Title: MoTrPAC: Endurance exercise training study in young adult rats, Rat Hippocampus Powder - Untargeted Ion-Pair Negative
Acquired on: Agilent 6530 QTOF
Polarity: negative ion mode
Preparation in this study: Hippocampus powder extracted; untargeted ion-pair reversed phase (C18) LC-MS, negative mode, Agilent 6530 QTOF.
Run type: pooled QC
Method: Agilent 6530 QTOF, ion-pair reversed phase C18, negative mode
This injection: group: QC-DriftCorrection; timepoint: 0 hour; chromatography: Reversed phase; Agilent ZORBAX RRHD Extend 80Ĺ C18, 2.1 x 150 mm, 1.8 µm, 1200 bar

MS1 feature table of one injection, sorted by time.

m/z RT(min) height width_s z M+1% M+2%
1183.078 9.63 2.7e3 6 1 47 -
665.023 9.63 2.7e3 9 - - -
906.125 9.63 1.3e3 5 - - -
905.120 9.63 1.1e3 8 - - -
1192.191 9.63 1.1e3 5 - - -
1155.090 9.63 1.0e3 5 - - -
207.015 9.65 4.2e3 7 - - -
810.050 9.65 3.5e3 5 1 48 23
736.361 9.65 3.3e3 6 1 34 -
834.086 9.65 2.9e3 6 - - -
856.069 9.65 2.7e3 6 - - -
1084.088 9.65 2.2e3 5 1 46 -
1106.072 9.65 2.2e3 4 1 34 -
682.127 9.65 1.9e3 11 - - -
878.050 9.65 1.8e3 6 - - -
662.048 9.65 1.7e3 7 - - -
832.033 9.65 1.5e3 6 1 48 -
1177.067 9.65 1.3e3 4 - - -
963.151 9.65 1.3e3 4 1 49 -
961.076 9.65 1.3e3 8 - - -
659.111 9.65 1.0e3 8 1 42 -
392.114 9.65 1.0e3 9 - - -
135.030 9.66 3.0e3 6 - - -
1067.034 9.66 1.4e3 6 - - -
709.031 9.66 1.3e3 7 - - -
591.094 9.66 1.1e3 7 - - -
917.124 9.66 1.1e3 6 - - -
939.108 9.66 1.0e3 6 - - -
900.032 9.66 9.7e2 4 - - -
1045.051 9.68 4.3e3 6 1 41 10
687.049 9.68 3.3e3 8 - - -
718.040 9.68 2.4e3 5 1 27 -
1108.090 9.68 2.0e3 6 - - -
672.022 9.68 1.8e3 5 - - -
1130.073 9.68 1.6e3 6 1 43 -
740.022 9.68 1.3e3 5 - - -
968.043 9.68 1.3e3 4 - - -
762.001 9.68 1.1e3 5 - - -
962.069 9.70 4.0e3 6 - - -
907.022 9.70 4.0e3 6 1 31 -
868.001 9.70 2.9e3 5 1 36 -
929.006 9.70 2.5e3 6 1 33 -
463.999 9.70 2.3e3 6 - - -
424.977 9.70 1.8e3 5 - - -
138.971 9.70 1.5e3 5 - - -
985.046 9.70 1.2e3 7 - - -
402.995 9.71 4.3e3 7 1 21 -
678.097 9.71 2.8e3 6 - - -
889.982 9.71 2.0e3 5 - - -
526.997 9.71 1.4e3 7 - - -
716.110 9.71 1.3e3 11 - - -
632.996 9.71 1.3e3 4 - - -
823.057 9.71 1.2e3 5 - - -
115.004 9.71 1.0e3 6 - - -
828.976 9.71 9.6e2 6 - - -
693.392 9.73 4.4e3 6 1 36 -
504.078 9.73 2.8e3 6 - - -
696.367 9.73 1.8e3 6 1 57 -
806.999 9.73 1.6e3 6 - - -
696.143 9.75 2.3e3 14 - - -
137.038 9.75 1.1e3 6 - - -
195.992 9.75 1.1e3 4 - - -
1185.092 9.76 2.3e3 7 1 45 -
59.015 9.76 2.2e3 11 - - -
695.131 9.76 1.9e3 14 - - -
709.114 9.76 1.8e3 6 1 30 -
678.014 9.76 1.4e3 6 - - -
827.043 9.76 1.3e3 7 - - -
561.968 9.76 1.2e3 5 - - -
522.946 9.76 1.2e3 5 - - -
930.475 9.76 1.0e3 16 - - -
681.919 9.76 1.0e3 5 - - -
500.964 9.76 9.9e2 5 - - -
656.031 9.76 9.8e2 5 - - -
539.985 9.78 2.1e3 6 - - -
659.936 9.78 1.6e3 6 - - -
306.077 9.78 1.0e3 7 - - -
814.079 9.78 9.7e2 4 - - -
605.108 9.80 3.7e3 6 1 32 -
1057.951 9.80 2.3e3 4 - - -
1079.933 9.80 2.0e3 4 - - -
1017.963 9.80 1.2e3 9 - - -
1009.991 9.80 1.1e3 16 - - -
777.413 9.81 3.3e3 6 1 37 20
507.140 9.81 2.9e3 8 - - -
1001.983 9.81 2.8e3 4 - - -
780.387 9.81 2.3e3 8 1 41 -
1068.120 9.81 1.7e3 6 - - -
806.046 9.83 2.8e3 4 - - -
1107.141 9.83 2.1e3 5 1 33 -
1180.030 9.83 2.1e3 7 - - -
1023.963 9.83 1.3e3 4 - - -
1048.074 9.85 3.0e3 5 - - -
1146.044 9.85 2.9e3 4 - - -
1102.080 9.85 2.1e3 4 1 33 -
1104.048 9.85 2.0e3 6 - - -
196.926 9.85 1.4e3 6 - - -
458.937 9.85 1.0e3 5 - - -
1113.127 9.86 4.4e3 9 1 39 16
798.935 9.86 4.2e3 5 - - -
820.916 9.86 2.3e3 5 - - -
1169.094 9.86 1.8e3 7 1 56 -
1010.134 9.86 1.7e3 5 - - -
1160.913 9.86 1.6e3 5 1 54 -
1042.055 9.86 1.5e3 8 - - -
1002.098 9.86 1.3e3 6 - - -
1189.110 9.86 1.2e3 4 - - -
1138.933 9.86 1.2e3 4 - - -
662.101 9.86 9.8e2 4 - - -
720.010 9.88 2.9e3 8 - - -
436.958 9.88 2.5e3 5 - - -
907.949 9.88 2.4e3 5 - - -
782.017 9.88 2.2e3 10 - - -
863.984 9.88 1.9e3 6 1 36 -
545.972 9.88 1.6e3 7 - - -
641.205 9.88 1.5e3 6 - - -
742.994 9.88 1.2e3 8 - - -
1135.107 9.88 9.8e2 13 - - -
685.005 9.90 4.0e3 6 - - -
722.948 9.90 2.7e3 8 - - -
1046.984 9.90 2.4e3 6 - - -
1112.034 9.90 1.7e3 6 - - -
1147.047 9.90 1.4e3 10 - - -
794.021 9.90 1.4e3 8 - - -
1084.924 9.90 1.2e3 7 - - -
706.988 9.90 1.2e3 6 - - -
1056.931 9.90 1.1e3 6 - - -
807.046 9.91 2.6e3 9 1 30 -
912.076 9.91 2.5e3 7 1 32 -
345.010 9.91 2.2e3 5 - - -
681.073 9.91 2.2e3 6 - - -
1134.015 9.91 2.1e3 7 - - -
1143.968 9.91 2.0e3 6 1 36 -
441.042 9.91 1.8e3 8 - - -
905.962 9.91 1.7e3 6 - - -
973.000 9.91 1.5e3 10 - - -
1021.085 9.91 1.2e3 9 - - -
1158.926 9.91 1.1e3 7 - - -
739.007 9.91 1.1e3 5 - - -
999.230 9.91 1.1e3 8 - - -
951.020 9.91 1.1e3 8 - - -
1034.121 9.91 1.0e3 8 - - -
999.109 9.93 4.0e3 8 1 40 -
868.069 9.93 2.6e3 6 - - -
740.393 9.93 2.1e3 7 1 54 -
737.418 9.93 1.9e3 8 - - -
1136.026 9.93 1.8e3 7 - - -
1070.973 9.93 1.8e3 7 - - -
826.038 9.93 1.3e3 5 - - -
686.049 9.93 1.3e3 9 - - -
971.525 9.93 9.8e2 22 - - -
1158.005 9.95 3.1e3 6 1 33 -
1120.028 9.95 2.8e3 6 1 38 -
369.000 9.95 1.6e3 6 - - -
1171.966 9.95 1.6e3 9 1 40 -
869.048 9.95 1.4e3 11 - - -
693.000 9.96 4.4e3 6 - - -
1087.999 9.96 4.3e3 6 1 28 -
1109.984 9.96 4.0e3 5 - - -
1142.009 9.96 2.3e3 6 1 37 -
1022.950 9.96 2.0e3 4 - - -
730.977 9.96 1.8e3 7 - - -
803.969 9.96 1.7e3 7 - - -
1054.976 9.96 1.4e3 4 - - -
714.982 9.96 1.3e3 4 - - -
831.964 9.96 1.3e3 23 - - -
891.896 9.96 1.0e3 4 1 71 106
821.438 9.98 2.8e3 7 1 50 -
1175.034 9.98 2.6e3 6 1 49 -
802.014 9.98 2.4e3 7 1 28 -
1197.015 9.98 2.3e3 6 1 53 -
818.009 9.98 1.9e3 8 1 35 -
697.181 9.98 1.7e3 5 - - -
530.006 9.98 1.6e3 15 - - -
673.968 9.98 1.4e3 9 - - -
532.985 9.98 1.3e3 7 - - -
690.983 9.98 1.3e3 6 - - -
791.968 9.98 1.1e3 7 - - -
897.014 10.00 4.1e3 11 1 41 -
769.989 10.00 3.0e3 7 - - -
824.413 10.00 2.6e3 8 1 46 -
552.996 10.00 1.7e3 7 - - -
918.994 10.00 1.7e3 9 1 48 -
891.010 10.00 1.6e3 11 1 43 -
1131.968 10.00 1.4e3 5 - - -
823.995 10.00 1.1e3 7 - - -
642.964 10.00 9.6e2 4 - - -
662.008 10.01 2.9e3 6 1 31 -
405.027 10.01 2.3e3 5 1 31 -
980.929 10.01 1.4e3 9 1 38 -
609.128 10.01 9.8e2 9 - - -
674.082 10.03 1.6e3 9 - - -
670.960 10.03 1.3e3 12 1 46 -
1016.555 10.03 1.0e3 11 - - -
518.084 10.03 1.0e3 8 - - -
353.004 10.03 1.0e3 5 - - -
683.992 10.03 9.9e2 7 - - -
662.156 10.06 3.5e3 8 1 37 -
784.416 10.06 3.1e3 6 1 38 -
974.501 10.06 1.2e3 21 - - -
781.442 10.08 2.8e3 6 1 44 -
916.210 10.10 1.4e3 5 - - -
1018.527 10.11 3.0e3 13 1 53 33
1015.553 10.11 2.2e3 11 - - -
617.958 10.11 1.0e3 6 - - -
1059.580 10.13 4.3e3 10 1 43 19
865.464 10.13 4.1e3 6 1 35 16
1033.989 10.13 1.9e3 36 - - -
532.981 10.13 1.7e3 15 - - -
611.145 10.15 3.6e3 31 1 33 -
521.980 10.16 9.8e2 9 - - -
766.018 10.18 3.1e3 8 - - -
404.132 10.18 3.0e3 7 - - -
700.966 10.20 4.1e3 6 1 20 -
338.989 10.20 2.1e3 8 - - -
1040.962 10.20 2.0e3 6 - - -
744.128 10.20 1.7e3 6 1 39 -
1062.946 10.20 1.4e3 6 1 29 -
1084.923 10.20 1.2e3 6 - - -
1127.996 10.20 9.8e2 6 - - -
828.444 10.21 3.0e3 6 1 36 -
722.949 10.21 2.2e3 6 - - -
825.469 10.21 1.8e3 7 1 65 -
1018.978 10.21 1.5e3 4 - - -
744.926 10.21 1.3e3 7 - - -
766.110 10.21 1.2e3 7 - - -
360.970 10.21 1.1e3 7 - - -
527.970 10.21 1.0e3 14 - - -
867.966 10.21 9.9e2 13 - - -
426.112 10.21 9.8e2 7 - - -
909.491 10.25 2.7e3 7 1 40 13
299.068 10.25 1.7e3 3 - - -
726.171 10.25 1.5e3 7 - - -
912.465 10.26 3.5e3 7 1 51 -
217.066 10.26 2.2e3 5 - - -
762.168 10.26 2.0e3 9 1 54 -
762.085 10.26 1.8e3 4 - - -
435.137 10.26 1.4e3 7 - - -
784.063 10.26 1.3e3 5 - - -
1103.606 10.28 4.2e3 12 1 54 21
565.148 10.28 1.3e3 6 - - -
302.043 10.28 1.1e3 7 - - -
444.070 10.30 2.5e3 6 - - -
909.378 10.31 2.5e3 6 1 47 -
443.252 10.31 1.0e3 5 - - -
872.470 10.33 2.3e3 5 1 37 -
1071.213 10.33 2.3e3 8 - - -
1093.198 10.33 1.4e3 9 1 51 -
572.219 10.35 2.7e3 7 - - -
869.495 10.35 1.2e3 7 - - -
633.126 10.35 1.2e3 28 - - -
890.290 10.35 1.2e3 5 - - -
683.166 10.36 2.2e3 6 1 27 26
956.492 10.36 2.0e3 7 1 60 -
774.075 10.36 2.0e3 5 - - -
748.158 10.36 1.7e3 6 - - -
802.061 10.36 1.4e3 5 - - -
796.058 10.36 1.2e3 6 - - -
705.147 10.36 1.2e3 5 - - -
517.003 10.36 1.1e3 4 - - -
687.044 10.36 1.1e3 4 - - -
347.048 10.38 4.1e3 7 1 24 -
752.096 10.38 3.8e3 7 1 27 -
410.044 10.38 3.1e3 7 - - -
665.064 10.38 2.6e3 7 1 21 -
717.085 10.38 2.5e3 6 1 24 -
1043.157 10.38 2.4e3 7 - - -
963.193 10.38 2.3e3 5 1 46 -
637.123 10.38 1.9e3 6 - - -
1100.148 10.38 1.9e3 5 - - -
1065.138 10.38 1.8e3 8 - - -
432.026 10.38 1.3e3 6 - - -
854.044 10.38 1.3e3 7 - - -
985.174 10.38 1.2e3 8 - - -
495.020 10.38 1.1e3 7 - - -
593.159 10.40 4.4e3 5 1 39 -
749.112 10.40 3.6e3 6 1 30 -
289.068 10.40 3.5e3 6 - - -
941.212 10.40 3.4e3 5 1 59 -
730.114 10.40 3.0e3 7 - - -
326.068 10.40 2.9e3 6 - - -
1056.186 10.40 2.8e3 6 1 60 25
991.136 10.40 2.2e3 7 1 57 -
976.218 10.40 2.1e3 6 - - -
689.090 10.40 1.6e3 6 - - -
771.094 10.40 1.4e3 8 - - -
429.051 10.40 1.2e3 6 - - -
97.354 10.40 1.1e3 6 - - -
729.077 10.40 9.8e2 7 - - -
798.341 10.40 9.6e2 5 - - -
403.009 10.41 4.0e3 10 - - -
68.162 10.41 3.3e3 7 - - -
128.036 10.41 3.3e3 4 - - -
146.046 10.41 3.2e3 6 - - -
96.010 10.41 3.0e3 6 - - -
1075.187 10.41 3.0e3 5 1 45 -
949.212 10.41 2.7e3 6 1 37 -
1015.166 10.41 2.6e3 6 - - -
933.246 10.41 2.5e3 5 1 58 -
727.132 10.41 2.3e3 7 1 38 -
1097.170 10.41 1.9e3 5 - - -
1158.132 10.41 1.9e3 5 1 55 -
1188.444 10.41 1.7e3 6 1 84 44
998.200 10.41 1.7e3 7 - - -
95.254 10.41 1.7e3 5 - - -
68.412 10.41 1.7e3 6 - - -
1166.459 10.41 1.6e3 5 1 54 -
1180.116 10.41 1.4e3 5 - - -
550.106 10.41 1.4e3 4 - - -
95.445 10.41 1.3e3 5 - - -
1124.410 10.41 1.3e3 5 - - -
840.388 10.41 1.3e3 4 - - -
1053.203 10.41 1.2e3 7 - - -
95.350 10.41 1.1e3 5 - - -
937.215 10.41 9.8e2 6 1 67 -
68.245 10.43 3.3e3 6 - - -
832.062 10.43 2.9e3 6 1 37 -
68.078 10.43 2.5e3 6 - - -
68.328 10.43 2.3e3 6 - - -
997.177 10.43 2.1e3 6 - - -
70.078 10.43 1.4e3 6 - - -
401.058 10.43 1.4e3 8 - - -
69.995 10.43 1.2e3 9 - - -
1174.127 10.43 1.2e3 7 - - -
666.145 10.43 1.0e3 7 - - -
67.995 10.43 1.0e3 6 - - -
1013.176 10.45 2.2e3 6 - - -
823.153 10.45 1.6e3 6 - - -
605.108 10.45 1.3e3 7 - - -
848.059 10.45 1.2e3 9 1 41 -
1191.657 10.46 3.7e3 18 1 54 -
477.084 10.46 1.1e3 6 - - -
1114.212 10.48 4.2e3 4 1 64 -
1158.174 10.48 1.9e3 4 - - -
172.991 10.48 1.2e3 5 - - -
404.011 10.50 9.8e2 6 - - -
832.102 10.51 3.5e3 5 1 40 -
587.096 10.51 3.4e3 8 - - -
693.189 10.51 3.1e3 6 1 39 -
671.206 10.51 2.9e3 4 1 36 -
709.092 10.51 2.2e3 6 - - -
237.007 10.51 1.4e3 7 - - -
695.283 10.53 2.9e3 6 1 40 -
692.197 10.53 1.0e3 5 - - -
876.107 10.53 9.9e2 9 - - -
588.035 10.53 9.7e2 7 - - -
795.263 10.55 4.4e3 5 1 43 23
991.086 10.55 3.5e3 5 1 42 -
569.026 10.55 3.4e3 6 - - -
830.190 10.55 2.7e3 6 1 55 -
798.235 10.55 2.4e3 6 1 57 -
1081.379 10.55 2.2e3 4 1 73 47
1013.064 10.55 2.1e3 5 - - -
937.151 10.55 2.0e3 5 1 53 -
130.945 10.55 1.3e3 7 - - -
1194.144 10.55 1.0e3 8 - - -
509.141 10.56 4.3e3 6 1 20 -
874.154 10.56 2.5e3 8 1 40 -
654.004 10.56 2.4e3 6 - - -
1035.044 10.56 1.7e3 5 - - -
591.144 10.56 1.6e3 9 1 34 -
506.030 10.56 1.5e3 7 - - -
512.117 10.56 1.4e3 9 - - -
515.089 10.56 1.4e3 7 - - -
610.113 10.56 1.3e3 6 - - -
959.135 10.56 1.2e3 5 - - -
883.216 10.56 1.2e3 4 - - -
600.068 10.56 1.2e3 6 - - -
877.264 10.56 1.1e3 5 - - -
594.120 10.56 1.0e3 5 - - -
984.999 10.58 1.0e3 31 - - -
1044.107 10.58 9.7e2 6 - - -
410.145 10.60 1.8e3 6 - - -
738.981 10.60 1.2e3 8 - - -
347.149 10.60 1.0e3 8 - - -
1108.043 10.60 1.0e3 5 - - -
1086.065 10.61 1.1e3 5 1 33 -
1130.028 10.61 1.0e3 5 - - -
622.992 10.63 3.6e3 7 1 21 -
665.156 10.63 2.3e3 13 1 46 19
707.969 10.63 1.9e3 6 1 26 -
792.945 10.63 1.8e3 8 - - -
685.987 10.63 1.7e3 6 - - -
877.921 10.63 1.4e3 6 - - -
686.037 10.65 1.8e3 6 - - -
793.101 10.65 1.4e3 7 1 76 -
708.123 10.66 2.9e3 7 1 38 25
521.983 10.66 1.9e3 11 - - -
771.114 10.66 1.3e3 6 - - -
645.008 10.66 1.1e3 7 - - -
891.109 10.70 2.5e3 6 1 44 -
533.175 10.70 1.7e3 4 - - -
497.065 10.70 1.5e3 6 - - -
771.071 10.70 1.2e3 5 - - -
1035.174 10.71 3.1e3 7 1 40 25
1057.156 10.71 1.7e3 6 1 54 -
463.114 10.71 1.4e3 4 - - -
976.088 10.71 1.3e3 6 - - -
910.117 10.71 1.0e3 6 - - -
828.112 10.73 2.2e3 7 1 47 -
